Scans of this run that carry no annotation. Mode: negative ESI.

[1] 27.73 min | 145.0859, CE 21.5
<peaks>
115.9193 [999]
100.9323 [350]
83.0488 [253]
145.0859 [243]
101.0593 [229]
99.0801 [141]
116.9194 [127]
116.9272 [50]
101.9324 [43]
127.0386 [39]
</peaks>

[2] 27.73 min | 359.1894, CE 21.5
<peaks>
70.9297 [999]
112.9842 [526]
233.1660 [356]
271.3399 [162]
80.0364 [160]
285.7825 [152]
70.9264 [150]
</peaks>

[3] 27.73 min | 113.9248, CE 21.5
<peaks>
68.9942 [999]
69.9976 [848]
113.9249 [261]
71.0501 [52]
59.0486 [48]
57.0330 [47]
71.0541 [36]
97.9297 [32]
</peaks>

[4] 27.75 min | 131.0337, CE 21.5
<peaks>
87.0436 [999]
131.0340 [553]
113.9249 [334]
85.0642 [283]
99.9243 [230]
51.9948 [90]
81.9840 [89]
83.0412 [86]
</peaks>

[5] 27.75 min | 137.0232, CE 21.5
<peaks>
93.0331 [999]
137.0233 [829]
108.0203 [199]
96.0411 [89]
</peaks>

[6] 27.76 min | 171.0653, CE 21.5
<peaks>
127.0751 [999]
171.0652 [384]
112.9841 [369]
76.9560 [172]
127.1113 [159]
109.0643 [101]
111.0799 [93]
74.9599 [79]
127.0389 [70]
</peaks>

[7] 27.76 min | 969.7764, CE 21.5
<peaks>
71.1043 [999]
367.3569 [595]
904.2597 [244]
588.0378 [243]
325.6820 [233]
298.2456 [212]
170.1258 [204]
423.6789 [201]
274.0857 [188]
</peaks>

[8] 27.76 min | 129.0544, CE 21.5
<peaks>
85.0279 [999]
101.0230 [453]
129.0541 [245]
99.9242 [231]
71.9972 [185]
</peaks>

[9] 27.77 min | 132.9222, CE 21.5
<peaks>
115.9193 [999]
132.9222 [170]
100.9320 [71]
116.9191 [32]
</peaks>

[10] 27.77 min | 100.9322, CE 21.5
<peaks>
100.9321 [999]
96.9133 [23]
</peaks>

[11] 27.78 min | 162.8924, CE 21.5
<peaks>
162.8926 [999]
118.9912 [103]
119.0492 [79]
58.9737 [18]
51.9195 [17]
</peaks>

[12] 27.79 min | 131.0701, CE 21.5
<peaks>
87.0436 [999]
131.0701 [869]
85.0642 [375]
113.0227 [214]
99.9244 [203]
113.9250 [167]
</peaks>

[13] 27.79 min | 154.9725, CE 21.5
<peaks>
112.9842 [999]
60.9856 [300]
68.9942 [177]
58.9898 [97]
111.0436 [84]
111.0800 [83]
154.9724 [37]
83.0487 [29]
</peaks>

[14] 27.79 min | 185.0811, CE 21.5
<peaks>
141.0910 [999]
156.8936 [869]
185.0810 [699]
140.8986 [614]
125.0955 [259]
123.0803 [131]
113.0957 [93]
138.8887 [88]
167.0694 [73]
106.9603 [65]
</peaks>

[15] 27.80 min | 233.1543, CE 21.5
<peaks>
233.1533 [999]
159.0647 [53]
188.9409 [42]
138.9980 [31]
200.9383 [28]
83.0485 [17]
200.8642 [17]
201.9394 [16]
159.8921 [14]
112.9840 [13]
</peaks>

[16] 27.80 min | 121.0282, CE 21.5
<peaks>
121.0282 [999]
69.8370 [281]
94.0285 [43]
97.2642 [31]
100.4868 [26]
97.2699 [25]
112.1122 [23]
51.2250 [22]
60.7755 [21]
</peaks>

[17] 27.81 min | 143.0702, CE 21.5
<peaks>
113.9249 [999]
143.0704 [964]
99.0435 [846]
56.0427 [743]
</peaks>

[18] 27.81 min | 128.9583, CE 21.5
<peaks>
85.0282 [999]
70.9068 [855]
101.0228 [459]
</peaks>

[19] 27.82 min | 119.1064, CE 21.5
<peaks>
100.9242 [999]
</peaks>

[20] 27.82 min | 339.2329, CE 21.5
<peaks>
339.2328 [999]
163.1115 [38]
</peaks>

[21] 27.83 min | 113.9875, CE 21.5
<peaks>
68.9942 [999]
69.9976 [847]
113.9877 [163]
59.0487 [38]
57.0331 [28]
97.9300 [28]
</peaks>

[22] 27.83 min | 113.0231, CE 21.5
<peaks>
68.9942 [999]
59.0487 [20]
</peaks>

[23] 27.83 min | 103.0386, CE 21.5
<peaks>
57.0331 [999]
103.0383 [284]
59.0487 [258]
61.9869 [84]
59.0123 [50]
</peaks>

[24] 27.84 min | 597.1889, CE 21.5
<peaks>
158.9744 [999]
115.9194 [498]
100.9320 [181]
112.9841 [102]
268.7399 [52]
136.9493 [42]
63.9988 [41]
263.8055 [41]
58.0727 [36]
</peaks>

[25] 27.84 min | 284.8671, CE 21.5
<peaks>
252.8770 [999]
70.0884 [271]
158.8897 [134]
112.9843 [53]
252.9028 [53]
70.0844 [47]
227.1312 [32]
137.1328 [28]
</peaks>

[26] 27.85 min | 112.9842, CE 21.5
<peaks>
68.9942 [999]
112.9842 [98]
70.0938 [25]
</peaks>

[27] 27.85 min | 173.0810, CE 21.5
<peaks>
173.0810 [999]
111.0802 [634]
129.8775 [135]
59.0123 [88]
129.0908 [57]
129.0543 [42]
127.1111 [32]
111.0440 [27]
115.9190 [26]
112.0832 [25]
</peaks>

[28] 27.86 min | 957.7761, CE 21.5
<peaks>
70.5696 [999]
353.3393 [165]
72.2853 [117]
113.9488 [113]
82.7869 [110]
</peaks>

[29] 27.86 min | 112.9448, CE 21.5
<peaks>
68.9942 [999]
59.0487 [20]
</peaks>

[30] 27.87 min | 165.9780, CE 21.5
<peaks>
165.9780 [999]
70.9851 [95]
70.9891 [44]
122.0599 [34]
82.9646 [22]
73.9189 [22]
157.0691 [22]
</peaks>

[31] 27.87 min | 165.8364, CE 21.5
<peaks>
165.8363 [999]
122.0596 [37]
149.0083 [29]
138.0178 [25]
</peaks>

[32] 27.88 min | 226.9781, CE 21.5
<peaks>
112.9842 [999]
68.9942 [65]
158.9746 [21]
</peaks>

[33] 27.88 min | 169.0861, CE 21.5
<peaks>
125.0958 [999]
169.0860 [418]
134.8642 [100]
71.0487 [92]
125.0593 [80]
97.0648 [62]
59.0123 [34]
123.0799 [32]
55.0173 [28]
113.8821 [28]
</peaks>

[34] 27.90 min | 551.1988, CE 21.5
<peaks>
112.9842 [999]
68.9942 [111]
</peaks>

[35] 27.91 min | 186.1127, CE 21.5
<peaks>
186.1126 [999]
125.0958 [645]
158.8919 [212]
142.8970 [133]
139.8884 [36]
141.9039 [26]
142.0940 [23]
127.8883 [22]
169.0505 [22]
57.9740 [21]
</peaks>

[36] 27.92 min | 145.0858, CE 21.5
<peaks>
115.9193 [999]
100.9322 [397]
145.0861 [260]
83.0487 [253]
101.0593 [229]
116.9195 [138]
99.0802 [121]
99.9242 [61]
101.9320 [49]
116.9273 [34]
</peaks>

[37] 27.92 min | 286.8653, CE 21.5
<peaks>
254.8753 [999]
112.9842 [156]
160.8879 [89]
286.8652 [45]
112.8538 [37]
</peaks>

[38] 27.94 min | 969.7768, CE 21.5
<peaks>
367.3575 [999]
264.3153 [566]
646.4626 [559]
184.1747 [535]
162.0789 [510]
437.4158 [451]
</peaks>

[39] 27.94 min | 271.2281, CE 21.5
<peaks>
271.2278 [999]
112.9842 [466]
224.8790 [33]
238.8673 [29]
134.8923 [17]
258.2320 [14]
59.0123 [13]
68.9940 [13]
91.9199 [13]
</peaks>

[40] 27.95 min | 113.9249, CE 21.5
<peaks>
68.9942 [999]
69.9976 [978]
113.9249 [211]
59.0488 [70]
70.9108 [63]
70.9066 [49]
57.0331 [42]
</peaks>

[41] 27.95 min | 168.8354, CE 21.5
<peaks>
125.0958 [999]
168.8352 [937]
125.0596 [103]
71.0485 [86]
97.0641 [66]
103.0364 [26]
</peaks>

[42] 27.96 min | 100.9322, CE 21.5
<peaks>
100.9321 [999]
57.0331 [28]
</peaks>

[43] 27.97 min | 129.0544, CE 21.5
<peaks>
85.0282 [999]
70.8771 [775]
129.0540 [448]
101.0229 [292]
98.9266 [196]
63.9856 [174]
61.9867 [172]
</peaks>

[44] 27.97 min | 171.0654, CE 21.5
<peaks>
127.0751 [999]
171.0653 [414]
112.9841 [292]
76.9560 [130]
127.1115 [115]
109.0646 [94]
111.0802 [80]
74.9604 [78]
68.9940 [73]
99.0799 [65]
</peaks>

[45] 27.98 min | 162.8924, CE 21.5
<peaks>
162.8925 [999]
119.0487 [101]
71.1047 [94]
118.9914 [42]
119.0127 [19]
</peaks>

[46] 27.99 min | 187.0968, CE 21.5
<peaks>
187.0968 [999]
125.0958 [451]
159.8928 [163]
143.8977 [131]
158.8920 [131]
142.8971 [86]
126.0993 [35]
143.0705 [23]
169.0856 [22]
99.9241 [22]
</peaks>

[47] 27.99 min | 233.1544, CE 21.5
<peaks>
233.1532 [999]
138.9988 [97]
201.9397 [54]
188.9419 [49]
200.9383 [39]
112.9836 [33]
159.0645 [32]
200.8641 [15]
97.0642 [15]
157.8834 [14]
</peaks>

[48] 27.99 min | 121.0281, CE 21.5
<peaks>
121.0282 [999]
71.2367 [80]
94.0284 [57]
113.7347 [23]
</peaks>

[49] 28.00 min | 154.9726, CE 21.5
<peaks>
112.9842 [999]
60.9856 [256]
68.9942 [174]
58.9899 [121]
154.9728 [28]
111.0801 [28]
111.0437 [22]
101.0369 [20]
</peaks>

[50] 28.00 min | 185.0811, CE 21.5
<peaks>
156.8938 [999]
140.8987 [613]
141.0909 [580]
185.0809 [395]
125.0956 [243]
138.8893 [129]
123.0797 [91]
141.0543 [73]
139.8884 [65]
141.9042 [56]
</peaks>

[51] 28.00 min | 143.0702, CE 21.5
<peaks>
71.1020 [999]
113.9250 [381]
143.0699 [282]
</peaks>

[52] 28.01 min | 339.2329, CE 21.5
<peaks>
339.2329 [999]
163.1115 [35]
</peaks>

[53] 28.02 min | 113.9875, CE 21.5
<peaks>
68.9942 [999]
69.9975 [833]
113.9876 [182]
59.0487 [48]
57.0331 [35]
97.9298 [35]
</peaks>

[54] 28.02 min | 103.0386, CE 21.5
<peaks>
57.0331 [999]
103.0385 [253]
59.0486 [244]
61.9868 [120]
59.0123 [93]
</peaks>

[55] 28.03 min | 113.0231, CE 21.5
<peaks>
68.9942 [999]
</peaks>

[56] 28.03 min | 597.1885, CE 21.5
<peaks>
158.9744 [999]
115.9193 [487]
100.9321 [158]
112.9841 [118]
255.2376 [34]
226.1540 [33]
581.1096 [32]
105.1218 [27]
</peaks>

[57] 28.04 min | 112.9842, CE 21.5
<peaks>
68.9942 [999]
112.9842 [100]
70.0944 [27]
59.0487 [21]
</peaks>

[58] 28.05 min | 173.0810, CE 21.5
<peaks>
173.0810 [999]
111.0801 [595]
129.8782 [145]
129.0546 [49]
112.9838 [46]
59.0122 [45]
129.0908 [44]
128.8796 [42]
127.1118 [35]
78.9531 [32]
</peaks>

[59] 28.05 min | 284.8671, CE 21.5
<peaks>
252.8771 [999]
158.8893 [162]
112.9843 [102]
284.8662 [35]
</peaks>

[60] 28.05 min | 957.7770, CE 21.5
<peaks>
70.9531 [999]
118.4397 [206]
68.1942 [198]
239.6131 [179]
261.1006 [168]
161.7102 [165]
112.2515 [163]
</peaks>

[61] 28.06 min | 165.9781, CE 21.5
<peaks>
165.9780 [999]
70.9878 [128]
149.0424 [24]
123.0800 [23]
160.2072 [21]
</peaks>

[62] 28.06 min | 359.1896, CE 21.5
<peaks>
112.9843 [999]
233.1655 [496]
253.7529 [386]
116.9368 [378]
193.1050 [329]
</peaks>

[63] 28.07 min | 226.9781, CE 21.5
<peaks>
112.9842 [999]
68.9942 [87]
</peaks>

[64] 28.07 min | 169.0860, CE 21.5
<peaks>
125.0958 [999]
169.0860 [432]
134.8643 [104]
125.0595 [77]
71.0486 [65]
97.0644 [55]
71.0122 [35]
97.0282 [34]
123.0802 [34]
116.0520 [26]
</peaks>

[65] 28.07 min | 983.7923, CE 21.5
<peaks>
835.0726 [999]
398.0711 [987]
964.9493 [838]
274.0251 [816]
176.2094 [788]
398.0150 [758]
78.0615 [729]
</peaks>

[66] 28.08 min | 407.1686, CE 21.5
<peaks>
112.9843 [999]
70.2452 [242]
68.9941 [87]
70.2495 [73]
97.2679 [53]
280.6169 [37]
116.6910 [37]
341.9965 [35]
51.3038 [35]
329.5684 [34]
</peaks>

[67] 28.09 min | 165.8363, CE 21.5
<peaks>
165.8364 [999]
122.0597 [40]
</peaks>

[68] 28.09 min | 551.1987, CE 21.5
<peaks>
112.9842 [999]
68.9942 [106]
</peaks>

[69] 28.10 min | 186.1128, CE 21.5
<peaks>
186.1127 [999]
125.0959 [589]
158.8919 [245]
142.8970 [142]
71.0670 [86]
141.9043 [36]
57.9741 [31]
143.0699 [30]
115.9192 [30]
169.0868 [28]
</peaks>

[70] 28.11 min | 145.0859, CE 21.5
<peaks>
115.9193 [999]
100.9322 [419]
101.0594 [312]
83.0488 [234]
145.0860 [200]
99.0800 [136]
116.9193 [117]
116.9268 [63]
99.9241 [45]
</peaks>

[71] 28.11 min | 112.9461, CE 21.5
<peaks>
68.9942 [999]
59.0487 [21]
</peaks>

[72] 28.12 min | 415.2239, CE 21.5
<peaks>
69.4457 [999]
97.2655 [86]
69.5509 [67]
276.3929 [63]
241.0855 [58]
66.1995 [57]
94.4796 [49]
</peaks>

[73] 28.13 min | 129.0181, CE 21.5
<peaks>
85.0280 [999]
129.0179 [428]
61.9868 [279]
101.0228 [255]
82.9693 [134]
</peaks>

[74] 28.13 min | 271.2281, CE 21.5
<peaks>
271.2278 [999]
112.9842 [557]
225.2215 [31]
68.9941 [25]
224.8802 [19]
226.9774 [18]
53.9548 [15]
165.8158 [14]
</peaks>

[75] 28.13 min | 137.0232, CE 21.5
<peaks>
137.0230 [999]
93.0331 [981]
108.0200 [162]
100.0271 [99]
56.9836 [78]
</peaks>

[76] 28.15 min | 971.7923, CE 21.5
<peaks>
367.3577 [999]
111.8922 [214]
562.9933 [213]
172.0594 [190]
</peaks>

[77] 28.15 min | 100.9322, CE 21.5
<peaks>
100.9321 [999]
68.9345 [21]
90.8823 [21]
</peaks>

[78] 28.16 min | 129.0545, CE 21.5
<peaks>
85.0281 [999]
101.0230 [404]
61.9867 [239]
129.0534 [193]
107.8700 [155]
</peaks>

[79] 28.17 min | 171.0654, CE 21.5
<peaks>
127.0752 [999]
171.0657 [518]
112.9843 [405]
127.1117 [175]
76.9560 [170]
74.9603 [94]
59.0121 [91]
153.0909 [90]
93.9771 [81]
109.0646 [81]
</peaks>

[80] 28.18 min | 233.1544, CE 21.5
<peaks>
233.1533 [999]
138.9988 [112]
201.9399 [46]
200.9390 [40]
188.9419 [40]
159.0647 [27]
112.9839 [24]
200.8655 [19]
83.0484 [17]
201.8642 [13]
</peaks>

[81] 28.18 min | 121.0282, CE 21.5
<peaks>
121.0282 [999]
71.1410 [72]
94.0284 [58]
71.1368 [44]
50.2284 [20]
83.8740 [20]
59.6504 [19]
99.6909 [19]
</peaks>

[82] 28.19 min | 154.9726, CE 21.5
<peaks>
112.9842 [999]
60.9856 [256]
68.9942 [170]
58.9899 [119]
111.0800 [28]
154.9727 [27]
111.0436 [24]
101.0369 [21]
</peaks>

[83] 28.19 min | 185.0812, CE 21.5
<peaks>
156.8937 [999]
140.8987 [696]
141.0909 [676]
185.0813 [448]
125.0958 [219]
71.0042 [150]
123.0801 [108]
141.9039 [95]
167.0700 [85]
138.8893 [80]
</peaks>

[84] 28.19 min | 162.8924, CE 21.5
<peaks>
162.8927 [999]
119.0487 [72]
118.9914 [47]
71.1037 [47]
71.0995 [32]
115.8398 [13]
</peaks>

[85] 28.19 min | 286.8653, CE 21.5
<peaks>
254.8753 [999]
112.9841 [159]
160.8880 [108]
254.9020 [60]
255.8759 [40]
125.9054 [37]
286.8673 [37]
206.7751 [31]
81.8700 [31]
266.0880 [28]
</peaks>

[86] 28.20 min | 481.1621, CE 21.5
<peaks>
347.1769 [999]
391.1631 [62]
453.9217 [43]
168.8914 [41]
245.9668 [41]
</peaks>

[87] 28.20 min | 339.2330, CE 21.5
<peaks>
339.2328 [999]
163.1114 [39]
</peaks>

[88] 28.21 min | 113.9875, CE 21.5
<peaks>
68.9942 [999]
69.9976 [920]
113.9875 [207]
97.9297 [55]
59.0486 [55]
57.0330 [33]
</peaks>

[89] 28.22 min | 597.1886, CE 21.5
<peaks>
158.9745 [999]
115.9193 [437]
100.9320 [160]
112.9841 [119]
321.7433 [41]
74.9962 [32]
284.8958 [32]
365.2837 [32]
</peaks>

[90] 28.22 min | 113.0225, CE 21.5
<peaks>
68.9942 [999]
</peaks>

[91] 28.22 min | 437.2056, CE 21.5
<peaks>
112.9843 [999]
68.9942 [96]
413.7266 [30]
143.0284 [29]
125.0385 [27]
136.9829 [25]
99.8981 [25]
</peaks>

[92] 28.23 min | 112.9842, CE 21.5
<peaks>
68.9942 [999]
112.9842 [90]
70.0955 [20]
</peaks>

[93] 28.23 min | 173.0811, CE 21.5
<peaks>
173.0809 [999]
111.0801 [604]
129.8780 [114]
129.0544 [56]
129.0912 [50]
59.0123 [44]
112.9838 [33]
127.1118 [32]
128.8799 [32]
78.9530 [27]
</peaks>

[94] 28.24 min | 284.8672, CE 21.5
<peaks>
252.8771 [999]
158.8893 [108]
112.9843 [95]
70.9121 [66]
284.8680 [38]
70.9080 [31]
75.0073 [27]
</peaks>

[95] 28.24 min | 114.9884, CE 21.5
<peaks>
68.9942 [999]
99.9244 [751]
97.9298 [123]
114.9886 [101]
71.0125 [97]
71.0487 [57]
59.0486 [48]
65.0830 [44]
</peaks>

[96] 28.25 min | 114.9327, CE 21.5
<peaks>
114.9327 [999]
68.9942 [874]
99.9244 [446]
70.9311 [198]
97.9297 [94]
70.9269 [75]
71.0121 [73]
71.0486 [65]
71.8787 [46]
65.9110 [40]
</peaks>

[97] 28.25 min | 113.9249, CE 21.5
<peaks>
68.9942 [999]
69.9976 [839]
113.9251 [235]
57.0330 [45]
59.0486 [45]
97.9299 [29]
</peaks>

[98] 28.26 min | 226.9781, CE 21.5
<peaks>
112.9842 [999]
68.9942 [68]
</peaks>

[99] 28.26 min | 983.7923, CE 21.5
<peaks>
381.3737 [999]
334.9789 [906]
510.5446 [872]
781.8413 [864]
129.9514 [704]
</peaks>

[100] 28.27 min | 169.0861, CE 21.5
<peaks>
125.0959 [999]
169.0863 [387]
71.0487 [103]
97.0643 [90]
134.8642 [84]
125.0594 [70]
123.0803 [53]
83.0487 [44]
126.0994 [32]
70.8830 [29]
</peaks>

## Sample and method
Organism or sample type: Solanum lycopersicum
MS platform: Thermo Q Exactive Plus Orbitrap
Study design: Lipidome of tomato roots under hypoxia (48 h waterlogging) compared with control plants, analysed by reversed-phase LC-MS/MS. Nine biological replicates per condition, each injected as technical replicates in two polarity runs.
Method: C30 reversed phase, negative mode
Treatment: hypoxia (48 h waterlogging)
Strain: Moneymaker
Extract: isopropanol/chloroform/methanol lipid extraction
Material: roots
Project: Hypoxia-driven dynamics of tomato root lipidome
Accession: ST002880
